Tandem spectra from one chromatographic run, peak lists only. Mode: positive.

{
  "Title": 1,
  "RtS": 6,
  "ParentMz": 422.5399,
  "data": [[131.0037, 74], [149.0122, 100], [167.0238, 33], [413.9823, 26]]
}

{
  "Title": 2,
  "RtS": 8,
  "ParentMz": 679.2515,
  "data": [[337.1055, 45], [338.1082, 10], [365.1362, 100], [366.1398, 19], [367.1413, 4], [622.0298, 3]]
}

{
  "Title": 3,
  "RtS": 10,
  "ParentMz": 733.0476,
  "data": [[131.0022, 13], [149.0111, 25], [167.0218, 15], [377.0154, 40], [602.0209, 9], [622.0304, 100], [623.0300, 18], [644.0145, 35]]
}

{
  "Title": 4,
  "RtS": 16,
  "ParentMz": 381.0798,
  "data": [[116.0706, 44], [154.0265, 9], [184.0994, 8], [190.1062, 7], [202.1068, 7], [203.0532, 22], [205.0752, 9], [206.9467, 5], [212.0909, 7], [230.1018, 31], [268.9422, 4], [334.1468, 5], [362.1440, 10], [381.0771, 100]]
}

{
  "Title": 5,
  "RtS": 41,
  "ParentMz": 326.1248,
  "data": [[116.0712, 14], [120.0811, 3], [123.0445, 2], [132.0822, 3], [165.0548, 100], [166.0582, 11], [180.1013, 2], [193.0482, 33], [194.0542, 4], [211.0586, 14], [212.0620, 4], [213.1214, 2]]
}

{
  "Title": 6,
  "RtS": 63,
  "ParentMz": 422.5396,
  "data": [[131.0033, 71], [149.0119, 100], [152.9951, 32], [167.0220, 30], [180.9917, 42], [261.1302, 23]]
}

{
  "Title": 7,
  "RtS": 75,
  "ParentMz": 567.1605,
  "data": [[187.0280, 12], [189.0427, 11], [205.0382, 27], [209.0330, 16], [213.0449, 9], [215.0231, 22], [223.0492, 10], [231.0544, 29], [233.0336, 77], [249.0652, 10], [251.0440, 98], [269.0529, 15], [275.0432, 32], [285.1013, 14], [287.0803, 16], [293.0537, 47], [303.0538, 9], [305.0908, 18], [307.0706, 9], [329.0910, 37], [331.0687, 14], [347.1012, 59], [348.1035, 11], [349.0796, 67], [350.0814, 12], [373.0821, 23], [391.0917, 100], [392.0956, 13]]
}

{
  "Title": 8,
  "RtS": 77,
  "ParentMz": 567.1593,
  "data": [[187.0280, 10], [189.0459, 13], [191.0227, 12], [205.0372, 10], [209.0342, 23], [213.0438, 12], [215.0223, 39], [231.0539, 43], [233.0337, 89], [249.0665, 10], [251.0446, 92], [269.0562, 21], [275.0435, 33], [285.1007, 14], [287.0792, 21], [289.0607, 10], [293.0540, 50], [305.0898, 21], [307.0673, 13], [329.0911, 34], [330.0973, 10], [331.0710, 22], [347.1010, 60], [349.0793, 78], [350.0833, 10], [373.0809, 19], [391.0911, 100], [392.0945, 17]]
}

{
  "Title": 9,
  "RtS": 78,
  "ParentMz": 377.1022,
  "data": [[123.0452, 1], [147.0575, 4], [149.0608, 4], [150.0639, 1], [153.0517, 1], [165.0563, 5], [191.0490, 2], [199.0574, 100], [200.0614, 11], [201.0644, 3], [215.1219, 2], [219.1172, 4], [233.1320, 11], [234.1370, 1], [241.1057, 3], [243.1190, 1], [259.1126, 13], [260.1171, 1], [269.0983, 2], [285.0935, 1], [287.1088, 2], [317.1081, 1]]
}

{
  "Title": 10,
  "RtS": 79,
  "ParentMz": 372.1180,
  "data": [[113.0375, 3], [117.0208, 2], [121.0324, 9], [122.0405, 5], [126.0248, 9], [135.0315, 30], [144.0346, 3], [149.0611, 5], [159.0477, 3], [160.0556, 7], [161.0534, 3], [168.0551, 4], [171.0353, 2], [173.0127, 3], [179.0591, 4], [182.0515, 14], [183.0594, 7], [189.0378, 3], [191.0211, 3], [196.0494, 30], [199.0580, 100], [200.0636, 3], [205.0528, 7], [209.0338, 9], [223.0465, 4], [233.0321, 4], [251.0428, 4], [269.0564, 4]]
}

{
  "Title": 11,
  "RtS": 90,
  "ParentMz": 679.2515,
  "data": [[147.0405, 4], [153.0586, 3], [337.1062, 43], [338.1101, 15], [339.1133, 4], [365.1367, 100], [366.1415, 29], [367.1288, 2], [622.0261, 5]]
}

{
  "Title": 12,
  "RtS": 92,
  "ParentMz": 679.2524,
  "data": [[147.0449, 5], [153.0559, 5], [337.0365, 3], [337.1042, 62], [338.1060, 8], [365.1367, 100], [366.1385, 22], [622.0289, 5]]
}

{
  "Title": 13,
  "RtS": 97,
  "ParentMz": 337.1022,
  "data": [[101.0232, 34], [105.0347, 21], [114.0567, 6], [128.0722, 10], [129.0533, 11], [133.0081, 9], [135.0061, 6], [137.0183, 9], [147.0384, 6], [151.0186, 18], [153.0127, 11], [165.0554, 6], [179.0466, 7], [181.0094, 36], [191.0298, 100], [192.0273, 6], [197.0080, 10], [199.0209, 6], [203.0190, 5], [207.0817, 6], [209.0401, 52], [212.0254, 7], [215.0219, 11], [221.0330, 6], [230.0333, 7], [235.0206, 8], [248.0413, 13], [267.0544, 10]]
}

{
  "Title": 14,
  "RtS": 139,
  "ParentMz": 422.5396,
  "data": [[131.0019, 76], [149.0120, 69], [167.0261, 39], [180.9876, 27], [185.0117, 29], [203.0247, 68], [221.0334, 100], [260.0571, 25], [277.0596, 76]]
}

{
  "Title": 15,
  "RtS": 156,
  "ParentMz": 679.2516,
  "data": [[331.0798, 4], [337.1047, 47], [338.1105, 10], [365.1371, 100], [366.1396, 21], [367.1443, 3], [621.9877, 2], [622.0345, 3]]
}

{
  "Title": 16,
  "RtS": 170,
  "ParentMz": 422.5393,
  "data": [[131.0031, 95], [147.0434, 43], [149.0115, 100], [165.0557, 95], [167.0266, 38], [207.0624, 37], [211.0235, 35], [221.0319, 75], [244.1187, 38], [277.0600, 98], [317.1067, 62]]
}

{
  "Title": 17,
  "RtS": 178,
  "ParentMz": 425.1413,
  "data": [[116.0711, 3], [131.0025, 5], [147.0447, 4], [149.0107, 4], [213.1238, 4], [221.0343, 7], [249.0328, 4], [264.1250, 3], [277.0671, 3], [327.0885, 3], [425.1408, 100]]
}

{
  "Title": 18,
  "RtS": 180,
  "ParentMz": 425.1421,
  "data": [[116.0707, 8], [131.0025, 10], [147.0443, 9], [149.0122, 7], [167.0236, 8], [180.9918, 7], [213.1233, 5], [277.0645, 6], [425.1419, 100]]
}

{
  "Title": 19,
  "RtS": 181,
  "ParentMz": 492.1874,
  "data": [[123.0435, 8], [165.0545, 100], [166.0598, 14], [167.0692, 5], [179.0714, 11], [181.0485, 6], [200.1297, 6], [207.0651, 43], [208.0666, 12], [316.0584, 6], [320.1524, 7], [331.0817, 99], [332.0840, 7], [341.1015, 8], [359.1138, 44], [360.1175, 8]]
}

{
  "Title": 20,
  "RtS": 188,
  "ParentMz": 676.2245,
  "data": [[85.0283, 4], [109.0280, 7], [127.0398, 13], [139.0378, 5], [145.0481, 6], [149.0587, 3], [181.0516, 3], [187.0597, 20], [191.0681, 4], [273.0764, 32], [274.0771, 5], [297.0753, 3], [313.1015, 3], [315.0853, 9], [329.1005, 9], [331.0839, 5], [337.1068, 37], [338.1068, 7], [339.0853, 10], [340.0912, 3], [341.1016, 5], [357.0511, 3], [357.0977, 77], [358.1013, 16], [365.1366, 100], [366.1372, 11], [561.1553, 15], [562.1674, 5]]
}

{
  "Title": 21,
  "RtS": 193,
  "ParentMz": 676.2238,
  "data": [[109.0281, 11], [127.0389, 16], [145.0495, 6], [169.0504, 3], [187.0592, 28], [191.0715, 5], [205.0730, 4], [273.0761, 43], [274.0792, 9], [297.0717, 2], [309.0657, 2], [315.0858, 8], [329.1020, 15], [330.1037, 3], [331.0816, 4], [337.1022, 31], [338.1118, 3], [339.0831, 12], [341.1008, 11], [342.1044, 3], [355.0784, 3], [357.0963, 100], [358.1010, 23], [359.0989, 3], [365.1358, 59], [366.1420, 14], [561.1578, 19], [562.1603, 6]]
}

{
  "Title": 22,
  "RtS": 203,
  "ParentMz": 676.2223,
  "data": [[85.0301, 4], [109.0272, 7], [127.0399, 17], [145.0493, 7], [179.0701, 3], [181.0488, 8], [187.0583, 24], [188.0629, 4], [191.0710, 6], [205.0724, 4], [247.1006, 4], [273.0758, 43], [274.0901, 4], [297.0807, 5], [329.1022, 15], [331.0815, 5], [337.1055, 45], [338.1238, 3], [339.0860, 11], [341.1028, 3], [357.0970, 100], [358.1016, 23], [359.1004, 3], [365.1358, 70], [366.1373, 15], [511.1304, 6], [561.1567, 22], [562.1596, 3]]
}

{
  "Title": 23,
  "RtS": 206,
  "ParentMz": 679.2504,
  "data": [[116.0719, 4], [123.0439, 3], [181.0508, 3], [191.0683, 3], [315.0778, 2], [317.1031, 2], [331.0849, 3], [337.1043, 48], [338.1079, 9], [357.0980, 6], [365.1363, 100], [366.1385, 26], [367.1400, 4], [383.1112, 3]]
}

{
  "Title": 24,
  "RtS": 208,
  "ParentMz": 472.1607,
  "data": [[116.0733, 6], [123.0438, 10], [139.0392, 6], [147.0431, 5], [163.0393, 11], [180.0681, 5], [181.0508, 7], [207.0654, 12], [290.1007, 4], [313.1199, 6], [316.1582, 7], [317.1564, 4], [360.1429, 11], [361.1545, 5], [472.1606, 100]]
}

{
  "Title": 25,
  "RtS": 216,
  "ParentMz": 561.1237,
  "data": [[116.0720, 3], [137.0591, 4], [165.0595, 2], [181.0520, 2], [181.0850, 2], [185.0415, 4], [189.0889, 2], [204.0714, 3], [207.0632, 3], [207.1013, 2], [287.1278, 2], [297.0818, 2], [311.1300, 3], [331.0779, 3], [337.1064, 2], [365.1344, 4], [367.0605, 2], [383.0361, 3], [384.0403, 3], [391.0930, 2], [399.0712, 100], [400.0746, 22], [401.0784, 4], [559.2737, 2]]
}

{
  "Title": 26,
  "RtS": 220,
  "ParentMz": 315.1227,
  "data": [[105.0342, 39], [106.0385, 2], [120.0804, 11], [121.0843, 1], [123.0435, 1], [149.0185, 2], [149.0594, 100], [150.0641, 9], [165.0554, 2]]
}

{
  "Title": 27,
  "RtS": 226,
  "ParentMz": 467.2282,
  "data": [[85.0277, 1], [181.0478, 2], [303.0495, 100], [303.9982, 1], [304.0539, 12], [305.0583, 3], [449.2193, 2], [467.2272, 30]]
}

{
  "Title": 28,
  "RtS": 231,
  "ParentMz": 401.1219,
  "data": [[139.0345, 4], [153.0583, 5], [167.0690, 5], [177.0549, 5], [181.0493, 24], [205.0498, 9], [235.0555, 6], [236.0648, 9], [251.0916, 100], [252.0938, 13], [253.0508, 4], [253.0846, 4], [254.0570, 5], [266.0557, 4], [281.0795, 11], [283.0615, 6], [299.0508, 10], [301.0674, 5], [302.0812, 9], [309.0751, 9], [310.0815, 4], [315.0852, 48], [316.0901, 11], [319.0798, 4], [325.0702, 13], [326.0779, 8], [340.0934, 9], [399.0691, 4]]
}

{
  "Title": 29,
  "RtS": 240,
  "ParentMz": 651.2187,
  "data": [[147.0477, 1], [287.0489, 1], [313.0689, 1], [331.0801, 13], [332.0876, 2], [337.1054, 100], [338.1088, 25], [339.1100, 3], [347.0756, 31], [348.0774, 3], [373.1029, 1]]
}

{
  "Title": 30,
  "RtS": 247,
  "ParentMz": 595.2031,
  "data": [[165.0555, 6], [181.0493, 23], [203.0719, 6], [207.0646, 9], [237.0642, 6], [251.0905, 15], [265.1067, 100], [266.1102, 14], [267.1078, 7], [303.0866, 8], [331.0819, 10], [332.0869, 7], [337.1084, 6], [595.2075, 5]]
}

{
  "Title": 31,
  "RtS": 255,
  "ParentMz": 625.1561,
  "data": [[331.9536, 1], [351.9599, 1], [393.9707, 2], [413.9757, 2], [415.9716, 1], [455.9868, 2], [463.1028, 1], [475.9938, 2], [477.9884, 4], [540.0063, 11], [541.0093, 1], [558.0175, 4], [622.0290, 100], [623.0318, 20]]
}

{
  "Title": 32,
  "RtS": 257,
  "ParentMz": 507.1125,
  "data": [[85.0290, 7], [113.0223, 30], [131.0331, 15], [159.0280, 6], [169.0524, 6], [181.0510, 17], [187.0595, 12], [193.0490, 6], [303.0510, 100], [304.0539, 21], [343.1202, 8], [505.1487, 11]]
}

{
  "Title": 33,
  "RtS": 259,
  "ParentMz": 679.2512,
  "data": [[116.0701, 4], [147.0408, 3], [181.0484, 12], [182.0538, 3], [331.0805, 3], [337.1040, 53], [338.1043, 9], [357.1022, 3], [365.0477, 4], [365.1353, 100], [366.1390, 25], [369.0965, 3], [622.0256, 5]]
}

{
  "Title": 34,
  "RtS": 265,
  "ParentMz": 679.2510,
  "data": [[147.0483, 3], [181.0485, 10], [337.1058, 65], [338.1102, 9], [357.0981, 12], [365.0833, 3], [365.1364, 100], [366.1403, 21]]
}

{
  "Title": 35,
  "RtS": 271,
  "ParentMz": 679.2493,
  "data": [[147.0483, 3], [181.0482, 6], [337.1050, 54], [338.1073, 9], [365.1355, 100], [366.1381, 21], [367.1448, 4], [477.1170, 63], [478.1193, 15], [479.1336, 3], [622.0278, 3], [677.1528, 2]]
}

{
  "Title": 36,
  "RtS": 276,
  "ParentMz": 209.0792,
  "data": [[89.0396, 24], [105.0370, 8], [107.0502, 18], [117.0134, 5], [117.0346, 40], [135.0439, 85], [136.0477, 7], [145.0295, 44], [149.0594, 14], [163.0402, 100], [164.0428, 9], [175.0172, 5]]
}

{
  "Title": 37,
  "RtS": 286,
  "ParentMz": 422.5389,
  "data": [[112.9931, 22], [131.0016, 84], [149.0125, 100], [167.0216, 25], [180.9867, 25], [203.0223, 21], [221.0339, 28], [249.1143, 34]]
}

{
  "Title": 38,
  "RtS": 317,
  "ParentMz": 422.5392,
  "data": [[112.9916, 30], [131.0017, 100], [149.0106, 63], [167.0235, 52], [221.0363, 19], [307.9942, 16], [351.9615, 17], [377.0176, 16], [393.9638, 27], [415.9776, 16]]
}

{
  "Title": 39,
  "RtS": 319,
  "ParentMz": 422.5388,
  "data": [[112.9971, 14], [131.0008, 95], [149.0126, 100], [167.0201, 49], [221.0311, 29], [331.9574, 17], [413.9795, 15]]
}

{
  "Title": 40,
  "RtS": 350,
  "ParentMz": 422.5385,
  "data": [[100.9912, 15], [131.0005, 87], [149.0121, 100], [167.0222, 43], [180.9910, 15], [331.9500, 12], [377.0192, 17], [413.9763, 14]]
}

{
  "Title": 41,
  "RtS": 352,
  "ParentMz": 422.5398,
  "data": [[98.9779, 15], [112.9909, 10], [131.0015, 100], [149.0120, 100], [167.0223, 68], [180.9889, 27], [331.9507, 13], [393.9647, 13], [415.9712, 12]]
}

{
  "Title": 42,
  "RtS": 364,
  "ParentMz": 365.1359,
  "data": [[149.0128, 9], [203.0203, 5], [221.0326, 11], [365.1352, 100]]
}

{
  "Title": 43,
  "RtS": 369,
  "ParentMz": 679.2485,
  "data": [[337.1059, 56], [338.1084, 12], [365.1354, 100], [366.1382, 23], [367.1369, 4], [622.0259, 2]]
}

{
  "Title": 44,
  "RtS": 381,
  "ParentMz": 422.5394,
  "data": [[98.9762, 15], [100.9931, 10], [131.0015, 100], [149.0110, 46], [167.0224, 47], [180.9885, 13], [289.9494, 12], [306.9969, 12], [393.9686, 11], [415.9780, 14]]
}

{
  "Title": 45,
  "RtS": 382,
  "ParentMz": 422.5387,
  "data": [[112.9914, 9], [131.0005, 73], [149.0116, 100], [167.0235, 32], [180.9887, 11], [331.9470, 10], [415.9753, 10]]
}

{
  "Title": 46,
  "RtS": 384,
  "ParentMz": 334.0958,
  "data": [[105.0340, 24], [106.0366, 3], [130.9987, 2], [149.0162, 6], [149.0600, 100], [150.0621, 11], [151.0101, 3], [167.0234, 3], [179.0017, 3], [197.0116, 2], [215.0219, 3]]
}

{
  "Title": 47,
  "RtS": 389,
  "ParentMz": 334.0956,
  "data": [[105.0336, 32], [106.0386, 3], [131.0050, 3], [149.0098, 6], [149.0603, 100], [150.0627, 12], [167.0218, 3], [169.0201, 2], [197.0141, 2], [215.0246, 5], [263.0013, 3]]
}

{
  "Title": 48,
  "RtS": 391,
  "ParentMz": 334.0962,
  "data": [[105.0339, 28], [106.0371, 3], [131.0013, 2], [149.0134, 3], [149.0596, 100], [150.0636, 9], [167.0225, 2], [169.0194, 1], [179.0002, 2], [215.0217, 3]]
}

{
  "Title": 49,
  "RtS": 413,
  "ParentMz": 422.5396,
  "data": [[98.9751, 18], [131.0011, 80], [134.9961, 11], [149.0114, 100], [167.0204, 34], [311.9444, 11], [331.9468, 12], [353.9599, 19], [413.9802, 11]]
}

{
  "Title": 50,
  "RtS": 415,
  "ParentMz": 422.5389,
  "data": [[98.9767, 15], [112.9916, 27], [131.0021, 93], [149.0108, 100], [167.0229, 37], [180.9898, 12], [415.9781, 14]]
}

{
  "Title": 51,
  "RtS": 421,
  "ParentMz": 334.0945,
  "data": [[105.0349, 35], [149.0114, 7], [149.0604, 100], [150.0635, 17], [151.0084, 4], [179.0016, 5], [215.0239, 6]]
}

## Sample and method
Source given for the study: food metagenome
MS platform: maXis
Study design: A survey of commercially available and homemade beverages (beer, wine, spirits, coffee, tea, milk, juices, soda, kombucha) profiled by untargeted LC-MS/MS for a global foodomics reference. Samples are different beverage types without designed replicates or interventions.
Beverage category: cabernet sauvignon, red
Material: wine 4 coach insignia; cabernet sauvignon
Method: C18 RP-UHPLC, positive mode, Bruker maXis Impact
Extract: ethanol extraction
Project: GFOP beverage
Accession: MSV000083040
